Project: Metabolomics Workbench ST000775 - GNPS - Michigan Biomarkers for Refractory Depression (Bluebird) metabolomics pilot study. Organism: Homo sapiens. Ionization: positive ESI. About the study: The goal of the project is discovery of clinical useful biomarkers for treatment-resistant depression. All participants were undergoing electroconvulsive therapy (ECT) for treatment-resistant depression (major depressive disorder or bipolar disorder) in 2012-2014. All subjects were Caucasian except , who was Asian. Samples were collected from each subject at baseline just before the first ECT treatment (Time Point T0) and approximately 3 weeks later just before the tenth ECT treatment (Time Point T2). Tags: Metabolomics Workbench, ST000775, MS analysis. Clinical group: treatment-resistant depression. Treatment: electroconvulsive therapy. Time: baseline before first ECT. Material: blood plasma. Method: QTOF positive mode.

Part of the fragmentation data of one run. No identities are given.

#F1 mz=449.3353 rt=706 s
50-100%: m/z 59.0637, 449.3383
10-50%: m/z 195.0370
0-10%: m/z 116.9672, 196.0363, 197.0428, 225.0378, 232.9931, 239.0029, 253.0821, 254.0958, 255.0954, 255.1345, 255.1967, 272.9833, 278.9897, 293.0127, 328.9753, 329.0304, 344.9577, 354.9229, 362.9343, 368.3324, 373.0591, 387.0887, 389.0554, 389.1089, 391.0771, 414.3000

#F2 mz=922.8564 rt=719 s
50-100%: m/z 623.5716, 922.8519
10-50%: m/z 649.5884
0-10%: m/z 367.3348, 369.3516, 651.6044

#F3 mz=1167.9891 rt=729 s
50-100%: m/z 429.3704, 1167.9852
10-50%: m/z 445.3643
0-10%: m/z 503.4168

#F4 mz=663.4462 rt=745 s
50-100%: m/z 663.4523
10-50%: m/z 495.2644, 551.3231, 607.3868
0-10%: m/z 217.0179, 327.0736, 383.1447, 439.1982, 455.0093, 469.3251, 661.3254

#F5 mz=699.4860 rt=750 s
50-100%: m/z 699.4904
10-50%: m/z 579.5327, 601.5115
0-10%: m/z 447.2365, 639.1584

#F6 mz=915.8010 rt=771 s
50-100%: m/z 915.8037
10-50%: m/z 721.4780
0-10%: m/z 59.0637, 253.0913, 721.5262, 808.5639, 830.5793, 833.5855, 855.7673

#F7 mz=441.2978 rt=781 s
50-100%: m/z 441.2962
0-10%: m/z 59.0634, 128.9534, 153.0045, 170.9991, 182.9976, 195.0366, 201.0074, 217.0187, 232.9960, 238.9977, 243.0173, 247.1082, 256.9987, 259.0617, 260.9556, 261.0296, 273.0267, 279.0407, 294.9667, 295.1717, 299.0126, 314.9854, 315.1544, 321.0473, 321.2071, 359.2420, 364.1965, 380.9551, 381.0109, 381.0630, 381.0835, 383.3098, 397.0169, 424.2520, 424.3315

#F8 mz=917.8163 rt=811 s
50-100%: m/z 917.8155
0-10%: m/z 59.0637, 195.0358, 604.5375, 649.4985, 723.5530, 723.6138, 822.4547, 832.5889, 835.6452, 835.6738, 840.5092, 857.5339, 857.6848, 882.5702

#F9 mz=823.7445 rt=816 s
50-100%: m/z 823.7487
10-50%: m/z 549.4832, 550.4871, 552.5063
0-10%: m/z 59.0637, 523.4688, 524.4733, 538.4907, 551.4926, 551.5153, 563.5039, 577.5184, 578.5189, 640.5996, 763.5152, 763.5444, 763.5726, 764.5826, 806.7021

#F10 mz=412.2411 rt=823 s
50-100%: m/z 217.0180, 218.0210, 232.9833, 293.0033
10-50%: m/z 100.1132, 352.0409
0-10%: m/z 148.8893, 250.9929, 292.0204, 311.0156, 371.1608

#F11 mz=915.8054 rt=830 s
50-100%: m/z 915.8041
10-50%: m/z 721.4788
0-10%: m/z 59.0642, 253.0924, 721.5363, 833.6257, 855.8700, 857.7063

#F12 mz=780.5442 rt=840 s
50-100%: m/z 780.5480
10-50%: m/z 721.4747
0-10%: m/z 146.9824, 184.0736, 475.3339, 507.4451, 509.4557, 521.4606, 537.4872, 575.5030, 597.4841, 744.4462, 744.4754, 745.6149, 763.6198, 763.6490, 778.0254
